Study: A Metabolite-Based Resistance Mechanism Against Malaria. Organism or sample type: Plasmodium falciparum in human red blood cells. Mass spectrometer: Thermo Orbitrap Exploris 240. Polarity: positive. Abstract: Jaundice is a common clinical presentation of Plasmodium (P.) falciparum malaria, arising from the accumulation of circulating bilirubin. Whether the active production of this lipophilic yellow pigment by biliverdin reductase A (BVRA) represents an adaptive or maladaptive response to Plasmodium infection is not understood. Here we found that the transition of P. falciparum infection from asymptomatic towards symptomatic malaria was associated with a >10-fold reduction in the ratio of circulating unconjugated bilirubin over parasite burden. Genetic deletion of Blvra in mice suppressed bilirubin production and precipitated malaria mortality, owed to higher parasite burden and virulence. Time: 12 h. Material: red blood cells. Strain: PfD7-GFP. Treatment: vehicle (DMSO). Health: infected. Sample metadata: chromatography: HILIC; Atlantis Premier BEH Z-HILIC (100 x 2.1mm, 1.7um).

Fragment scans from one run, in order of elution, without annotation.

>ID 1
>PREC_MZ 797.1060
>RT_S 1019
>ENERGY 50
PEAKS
	654.358 <999>
	767.441 <898>
	553.310 <544>
	655.365 <417>
	768.442 <315>
	554.288 <302>
	467.187 <287>
	538.222 <271>
	772.925 <269>
	749.450 <264>
	778.423 <243>
	524.252 <233>
	773.426 <213>
	693.387 <213>

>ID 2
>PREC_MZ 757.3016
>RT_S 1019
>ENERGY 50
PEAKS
	654.363 <999>
	467.193 <766>
	553.312 <647>
	538.230 <510>
	655.362 <487>
	656.375 <435>
	700.368 <421>
	546.267 <328>

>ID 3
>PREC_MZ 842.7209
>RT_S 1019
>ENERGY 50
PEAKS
	654.362 <999>
	553.306 <505>
	826.440 <486>
	808.426 <461>
	524.242 <437>
	620.868 <372>

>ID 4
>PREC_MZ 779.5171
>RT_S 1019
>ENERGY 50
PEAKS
	730.884 <999>

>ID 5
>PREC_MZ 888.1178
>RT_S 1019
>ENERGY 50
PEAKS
	110.071 <999>
	120.081 <453>
	129.102 <351>
	131.805 <149>
	190.352 <142>
	216.715 <136>

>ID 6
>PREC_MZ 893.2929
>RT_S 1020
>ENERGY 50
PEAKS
	767.437 <999>
	654.364 <924>
	425.220 <475>
	467.186 <460>
	491.266 <405>
	681.366 <401>
	553.315 <398>
	726.404 <390>

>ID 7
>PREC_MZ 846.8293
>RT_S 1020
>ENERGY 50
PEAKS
	654.359 <999>
	767.445 <864>
	693.894 <665>
	662.850 <634>
	611.879 <586>

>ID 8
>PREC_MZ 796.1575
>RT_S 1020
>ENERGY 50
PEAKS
	654.357 <999>
	546.145 <770>

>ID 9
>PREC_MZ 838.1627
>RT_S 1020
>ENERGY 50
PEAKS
	110.071 <999>
	120.081 <473>
	760.670 <358>
	711.447 <357>
	358.157 <337>
	129.103 <328>
	306.351 <319>
	141.038 <313>
	383.836 <312>

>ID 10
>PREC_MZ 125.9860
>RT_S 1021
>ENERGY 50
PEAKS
	84.960 <999>
	108.045 <484>
	77.535 <450>
	110.365 <398>
	109.066 <397>
	47.106 <389>
	73.363 <382>

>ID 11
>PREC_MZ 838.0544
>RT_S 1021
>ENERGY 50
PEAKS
	110.072 <999>
	415.104 <349>
	413.253 <319>
	193.137 <293>
	292.085 <282>

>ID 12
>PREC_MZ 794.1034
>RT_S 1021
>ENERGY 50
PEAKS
	110.072 <999>
	85.710 <855>
	120.081 <847>
	86.096 <732>

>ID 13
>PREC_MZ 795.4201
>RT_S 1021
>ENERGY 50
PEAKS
	110.071 <999>
	535.846 <384>
	129.103 <340>
	694.717 <326>

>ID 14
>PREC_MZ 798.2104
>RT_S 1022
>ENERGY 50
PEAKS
	767.450 <999>
	654.365 <867>
	553.310 <861>

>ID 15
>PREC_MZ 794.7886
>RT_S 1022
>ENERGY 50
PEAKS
	94.110 <999>
	110.071 <925>
	456.079 <787>
	296.889 <782>

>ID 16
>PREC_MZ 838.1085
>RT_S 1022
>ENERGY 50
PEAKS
	610.693 <999>
	593.045 <834>
	473.084 <827>
	821.603 <819>
	591.352 <798>
	811.007 <793>
	807.980 <788>
	437.924 <783>
	410.114 <760>
	470.318 <760>
	742.667 <750>
	470.464 <740>
	672.575 <740>
	556.069 <688>

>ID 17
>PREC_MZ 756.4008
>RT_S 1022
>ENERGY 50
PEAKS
	1733.168 <999>
	901.969 <913>
	1115.447 <800>
	966.548 <774>

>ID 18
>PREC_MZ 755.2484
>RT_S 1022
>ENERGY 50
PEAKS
	228.421 <999>
	110.071 <924>
	102.167 <827>
	117.555 <813>
	340.040 <723>
	128.720 <718>
	172.102 <679>

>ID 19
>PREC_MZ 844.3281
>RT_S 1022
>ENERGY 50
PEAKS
	767.447 <999>
	467.188 <661>
	840.106 <562>
	538.227 <547>
	654.370 <546>
	655.364 <494>
	772.937 <464>
	779.085 <410>
	432.185 <406>

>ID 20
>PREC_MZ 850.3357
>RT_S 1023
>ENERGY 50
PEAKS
	926.161 <999>
	1122.593 <731>
	902.514 <716>

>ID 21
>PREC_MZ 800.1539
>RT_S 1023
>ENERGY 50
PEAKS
	800.165 <999>
	719.148 <887>

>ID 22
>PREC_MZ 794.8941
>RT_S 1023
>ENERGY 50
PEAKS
	228.425 <999>
	84.081 <619>
	343.682 <555>
	340.292 <536>
	368.559 <479>

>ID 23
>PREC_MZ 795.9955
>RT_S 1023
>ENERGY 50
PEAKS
	734.185 <999>
	528.145 <958>

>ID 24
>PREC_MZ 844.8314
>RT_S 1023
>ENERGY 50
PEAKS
	768.443 <999>
	654.369 <998>
	506.782 <948>
	764.398 <919>

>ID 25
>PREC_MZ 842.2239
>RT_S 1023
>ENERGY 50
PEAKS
	654.360 <999>
	767.449 <539>
	768.445 <538>
	553.312 <460>
	655.362 <346>
	637.316 <344>
	599.331 <329>
	713.390 <311>
	591.312 <302>
	477.248 <263>

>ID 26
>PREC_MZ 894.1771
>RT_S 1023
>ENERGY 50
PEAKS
	654.354 <999>
	768.439 <724>
	582.282 <504>

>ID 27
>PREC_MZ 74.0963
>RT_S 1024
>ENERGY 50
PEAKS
	74.096 <999>
	46.065 <107>

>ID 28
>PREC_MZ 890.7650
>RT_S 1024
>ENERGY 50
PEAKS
	767.443 <999>
	654.356 <993>
	553.310 <463>
	768.444 <455>
	866.512 <414>
	655.365 <380>
	820.482 <351>
	467.190 <335>
	772.427 <318>
	637.336 <305>
	554.296 <301>
	749.439 <292>
	693.378 <264>
	445.205 <259>

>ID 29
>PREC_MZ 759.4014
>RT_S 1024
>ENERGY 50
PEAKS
	767.445 <999>
	759.458 <690>
	789.421 <634>
	1267.696 <627>
	3088.069 <604>
	3978.715 <595>
	2850.140 <554>
	1066.755 <541>
	759.296 <520>

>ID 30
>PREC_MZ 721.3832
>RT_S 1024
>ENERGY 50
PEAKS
	721.194 <999>
	720.434 <905>
	767.440 <641>

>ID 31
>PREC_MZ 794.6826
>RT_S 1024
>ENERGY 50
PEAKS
	110.071 <999>
	210.483 <587>
	228.424 <577>
	429.194 <571>
	474.562 <459>

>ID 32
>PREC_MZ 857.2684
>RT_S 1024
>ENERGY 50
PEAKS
	782.476 <999>
	631.699 <837>

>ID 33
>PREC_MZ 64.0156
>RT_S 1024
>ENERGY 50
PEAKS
	56.651 <999>

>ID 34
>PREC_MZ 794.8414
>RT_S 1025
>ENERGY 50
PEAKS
	110.072 <999>
	263.003 <522>
	414.663 <517>
	123.167 <455>
	551.841 <452>
	128.920 <434>

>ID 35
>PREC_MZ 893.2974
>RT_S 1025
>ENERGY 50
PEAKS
	654.354 <999>
	767.446 <970>
	655.353 <685>
	879.521 <642>
	774.931 <625>
	813.406 <604>
	700.149 <589>
	553.305 <570>
	407.213 <551>
	787.215 <550>
	540.583 <537>
	772.930 <529>
	536.291 <496>

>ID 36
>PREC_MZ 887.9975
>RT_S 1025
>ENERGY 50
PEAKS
	110.071 <999>
	129.102 <380>
	120.081 <364>
	228.419 <205>
	96.200 <133>
	176.652 <131>
	108.251 <130>

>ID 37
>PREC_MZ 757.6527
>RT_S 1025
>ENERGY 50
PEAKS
	654.366 <999>
	538.223 <524>
	693.901 <441>
	637.315 <421>
	485.274 <420>
	724.367 <410>
	684.374 <368>

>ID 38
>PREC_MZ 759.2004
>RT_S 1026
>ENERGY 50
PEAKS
	744.074 <999>
	654.360 <976>
	425.883 <656>

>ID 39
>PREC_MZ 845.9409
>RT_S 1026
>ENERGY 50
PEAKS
	481.561 <999>
	649.808 <857>
	497.690 <842>
	791.433 <832>
	407.207 <803>
	723.436 <792>
	546.462 <760>
	498.857 <757>
	493.144 <748>
	579.173 <738>
	432.805 <713>
	805.800 <695>
	520.292 <678>
	549.872 <666>

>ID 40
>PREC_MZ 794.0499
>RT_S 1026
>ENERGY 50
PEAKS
	110.072 <999>
	84.080 <925>
	434.229 <829>
	94.974 <802>
	84.912 <775>
	535.610 <760>

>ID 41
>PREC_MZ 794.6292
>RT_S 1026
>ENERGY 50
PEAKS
	110.071 <999>
	114.014 <532>
	124.954 <527>
	270.919 <484>

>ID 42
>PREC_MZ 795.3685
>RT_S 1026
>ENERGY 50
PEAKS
	110.071 <999>
	194.192 <528>
	194.030 <523>
	199.875 <500>
	319.106 <456>

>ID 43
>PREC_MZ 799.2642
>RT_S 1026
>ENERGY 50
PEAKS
	767.453 <999>
	654.353 <883>
	637.337 <762>
	553.303 <626>
	608.548 <593>
	644.358 <560>
	414.242 <508>
	749.445 <501>

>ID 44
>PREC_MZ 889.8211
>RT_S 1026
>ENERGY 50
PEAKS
	767.443 <999>
	749.446 <686>
	654.357 <668>
	467.185 <665>
	636.844 <665>
	693.389 <582>
	528.247 <551>
	866.514 <534>
	779.432 <494>
	479.272 <452>
	648.359 <421>
	523.938 <417>

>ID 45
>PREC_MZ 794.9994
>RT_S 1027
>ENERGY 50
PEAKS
	110.071 <999>
	84.081 <966>
	86.096 <898>
	93.902 <847>

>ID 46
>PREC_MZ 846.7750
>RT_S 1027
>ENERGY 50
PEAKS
	767.445 <999>
	844.274 <852>
	759.212 <738>
	654.342 <718>
	484.284 <713>

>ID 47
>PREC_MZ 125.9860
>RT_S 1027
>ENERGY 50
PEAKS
	108.045 <999>
	98.495 <992>
	46.564 <911>
	50.936 <891>

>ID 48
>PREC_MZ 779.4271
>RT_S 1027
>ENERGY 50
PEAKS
	617.993 <999>

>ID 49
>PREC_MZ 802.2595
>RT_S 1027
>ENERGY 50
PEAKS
	654.378 <999>
	700.419 <803>
	519.598 <794>
	519.170 <779>
	513.878 <778>
	547.287 <769>
	406.140 <764>
	728.448 <756>
	542.319 <748>
	416.429 <741>
	447.844 <737>
	422.200 <736>
	790.961 <680>
	630.064 <677>

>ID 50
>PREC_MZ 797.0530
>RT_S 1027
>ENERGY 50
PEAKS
	767.440 <999>
	654.357 <729>
	553.312 <501>
	655.364 <412>
	768.442 <386>
	749.444 <383>
	637.328 <349>
	656.367 <330>
	554.302 <329>
	538.227 <299>
	466.276 <282>
	772.431 <280>
	467.185 <277>
	524.249 <253>

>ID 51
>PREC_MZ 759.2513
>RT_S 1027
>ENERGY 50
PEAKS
	654.353 <999>
	597.432 <785>
	442.202 <683>
	527.286 <630>

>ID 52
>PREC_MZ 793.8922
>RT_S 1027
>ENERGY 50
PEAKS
	129.102 <999>
	110.071 <966>
	129.068 <730>
	468.244 <711>

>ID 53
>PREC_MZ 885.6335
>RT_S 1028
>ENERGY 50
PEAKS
	968.338 <999>
	1243.362 <867>
	944.185 <719>

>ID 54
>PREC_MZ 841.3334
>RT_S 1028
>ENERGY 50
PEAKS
	654.358 <999>
	767.441 <907>
	553.311 <481>
	768.448 <433>
	820.482 <370>
	772.424 <351>
	655.362 <332>
	467.189 <330>
	637.329 <319>
	813.429 <287>
	772.931 <281>
	656.367 <272>
	538.228 <269>
	749.442 <247>

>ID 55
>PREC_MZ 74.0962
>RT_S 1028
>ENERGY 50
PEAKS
	74.096 <999>
	46.065 <119>

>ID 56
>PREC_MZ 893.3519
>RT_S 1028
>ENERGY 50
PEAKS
	654.362 <999>
	767.443 <716>
	808.408 <550>
	553.307 <477>
	891.693 <418>
	661.325 <379>
	562.299 <378>
	726.394 <367>

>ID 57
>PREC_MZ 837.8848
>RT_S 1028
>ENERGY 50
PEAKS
	449.628 <999>
	608.957 <948>
	543.823 <920>
	751.294 <912>
	400.207 <892>
	418.729 <883>
	609.175 <880>
	702.398 <864>
	532.315 <862>
	639.750 <820>
	569.172 <817>
	436.794 <815>
	471.038 <797>
	473.333 <785>

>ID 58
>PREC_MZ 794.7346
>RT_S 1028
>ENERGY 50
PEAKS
	84.080 <999>
	110.072 <867>
	398.761 <786>
	705.974 <749>
	712.249 <642>

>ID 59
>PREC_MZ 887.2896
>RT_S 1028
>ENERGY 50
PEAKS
	110.071 <999>
	129.103 <316>
	120.081 <229>
	100.136 <139>
	491.761 <132>

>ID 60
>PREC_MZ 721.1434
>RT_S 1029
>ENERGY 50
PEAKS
	654.354 <999>

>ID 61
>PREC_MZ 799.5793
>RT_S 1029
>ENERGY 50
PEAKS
	767.446 <999>
	654.356 <791>
	656.371 <463>
	526.284 <371>
	655.364 <357>
	491.766 <346>
	482.050 <328>

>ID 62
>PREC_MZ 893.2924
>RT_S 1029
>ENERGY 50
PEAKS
	767.440 <999>
	654.361 <784>
	772.425 <638>
	851.441 <496>

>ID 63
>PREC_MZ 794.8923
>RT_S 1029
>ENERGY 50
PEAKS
	110.071 <999>
	549.271 <737>
	86.096 <694>
	177.331 <669>

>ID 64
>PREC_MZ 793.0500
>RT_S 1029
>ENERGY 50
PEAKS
	94.081 <999>
	110.072 <997>
	224.930 <967>
	112.027 <868>

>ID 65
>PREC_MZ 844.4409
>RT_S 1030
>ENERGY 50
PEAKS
	654.352 <999>
	553.310 <717>
	767.439 <623>
	749.447 <594>
	793.846 <581>

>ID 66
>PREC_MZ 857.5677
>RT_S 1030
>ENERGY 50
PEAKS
	852.078 <999>
	413.919 <849>
	826.362 <834>

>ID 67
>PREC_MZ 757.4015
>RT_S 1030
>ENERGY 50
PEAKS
	654.357 <999>
	538.222 <370>
	693.381 <363>
	467.181 <309>
	662.373 <309>
	749.446 <305>
	593.328 <303>
	553.309 <300>
	479.275 <292>
	412.223 <283>
	637.331 <278>
	728.395 <272>
	425.210 <267>
	476.260 <251>

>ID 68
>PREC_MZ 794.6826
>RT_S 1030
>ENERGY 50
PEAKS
	84.081 <999>
	86.096 <765>
	110.071 <709>
	463.106 <684>
	278.025 <624>
	323.922 <619>
	266.901 <613>
	474.904 <604>

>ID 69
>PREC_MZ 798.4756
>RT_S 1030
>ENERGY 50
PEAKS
	654.356 <999>
	750.424 <696>

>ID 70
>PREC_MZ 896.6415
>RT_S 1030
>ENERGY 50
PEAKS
	473.930 <999>
	498.066 <890>

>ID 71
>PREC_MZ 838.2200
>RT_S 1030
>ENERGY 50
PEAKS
	110.071 <999>
	120.081 <541>
	129.102 <445>
	767.041 <419>
	338.997 <365>
	93.944 <364>
	400.180 <351>
	156.975 <350>

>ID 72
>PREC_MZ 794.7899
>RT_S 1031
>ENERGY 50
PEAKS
	110.072 <999>
	86.096 <820>
	120.080 <716>
	551.448 <643>
	768.750 <632>
	84.081 <586>
	508.253 <553>

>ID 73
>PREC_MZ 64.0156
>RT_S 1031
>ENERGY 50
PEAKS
	52.280 <999>
	60.071 <755>

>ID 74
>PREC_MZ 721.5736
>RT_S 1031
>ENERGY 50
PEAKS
	3211.662 <999>
	1425.334 <921>

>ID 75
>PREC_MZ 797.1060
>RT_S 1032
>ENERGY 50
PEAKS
	767.437 <999>
	654.356 <893>
	553.309 <573>
	749.436 <463>
	768.442 <421>
	655.368 <406>
	467.189 <392>
	656.364 <360>
	772.428 <343>
	757.411 <317>
	484.287 <302>
	400.161 <299>
	664.363 <287>
	656.872 <284>

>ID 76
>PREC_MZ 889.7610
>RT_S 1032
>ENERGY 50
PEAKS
	767.444 <999>
	860.323 <846>
	849.919 <700>
	654.341 <636>

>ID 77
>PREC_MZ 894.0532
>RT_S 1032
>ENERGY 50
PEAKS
	654.357 <999>
	767.452 <682>
	777.422 <493>
	842.445 <479>
	754.397 <474>

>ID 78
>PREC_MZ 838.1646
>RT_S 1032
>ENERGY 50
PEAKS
	110.072 <999>
	129.102 <266>
	444.441 <266>
	120.081 <265>

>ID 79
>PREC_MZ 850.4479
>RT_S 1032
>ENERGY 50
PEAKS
	654.358 <999>
	846.477 <832>
	524.239 <819>
	649.361 <792>

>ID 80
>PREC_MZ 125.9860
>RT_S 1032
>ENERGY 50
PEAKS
	84.960 <999>
	108.045 <795>
	49.993 <752>
	82.931 <631>

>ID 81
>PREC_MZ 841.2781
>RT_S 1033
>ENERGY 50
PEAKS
	654.356 <999>
	767.441 <984>
	553.310 <577>
	655.358 <455>
	467.189 <453>
	768.443 <390>
	820.480 <358>
	772.425 <356>
	637.333 <345>
	749.442 <330>
	693.382 <287>
	524.249 <281>
	813.419 <281>
	795.410 <247>

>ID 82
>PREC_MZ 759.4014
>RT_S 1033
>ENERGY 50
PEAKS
	655.358 <999>
	654.358 <945>
	447.622 <868>
	621.347 <792>
	551.934 <703>

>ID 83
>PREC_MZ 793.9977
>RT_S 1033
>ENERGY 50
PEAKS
	110.071 <999>
	84.080 <865>
	86.097 <532>
	94.081 <528>

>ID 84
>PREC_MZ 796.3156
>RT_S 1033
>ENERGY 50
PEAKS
	767.447 <999>
	786.949 <619>

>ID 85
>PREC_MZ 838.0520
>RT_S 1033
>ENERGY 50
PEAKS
	110.071 <999>
	120.081 <560>
	95.073 <367>
	429.692 <331>
	194.823 <327>
	129.102 <319>
	88.952 <252>

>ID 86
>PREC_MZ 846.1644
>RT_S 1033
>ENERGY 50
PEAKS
	655.371 <999>
	516.608 <979>

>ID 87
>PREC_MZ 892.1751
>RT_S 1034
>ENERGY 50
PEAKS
	767.437 <999>
	553.316 <706>
	773.412 <646>
	861.684 <617>
	772.415 <576>
	772.932 <511>
	482.269 <494>
	658.301 <488>

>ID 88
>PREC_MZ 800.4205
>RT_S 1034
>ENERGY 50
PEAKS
	642.986 <999>
	798.437 <929>
	599.527 <922>
	768.435 <917>
	434.269 <908>
	489.840 <906>
	767.440 <871>
	735.148 <860>
	790.078 <857>
	698.170 <847>
	659.624 <822>
	759.389 <820>
	745.740 <820>
	650.221 <814>

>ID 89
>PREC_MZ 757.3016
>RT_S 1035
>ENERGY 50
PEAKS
	654.360 <999>
	553.313 <541>
	467.193 <423>
	655.359 <363>
	538.226 <362>
	653.370 <330>
	693.382 <322>
	554.306 <321>
	693.885 <304>
	749.441 <299>
	608.122 <291>
	743.391 <277>
	637.328 <245>
	636.346 <238>

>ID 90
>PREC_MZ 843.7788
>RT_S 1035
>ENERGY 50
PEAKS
	654.361 <999>
	767.447 <695>
	841.453 <590>
	775.433 <539>
	476.266 <531>
	538.218 <517>
	613.350 <467>
	467.185 <464>
	667.377 <401>
	467.271 <397>
	707.395 <380>

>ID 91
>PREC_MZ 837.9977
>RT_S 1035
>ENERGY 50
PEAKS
	110.071 <999>
	228.423 <721>
	129.102 <355>
	370.450 <323>
	168.585 <305>
	94.491 <275>
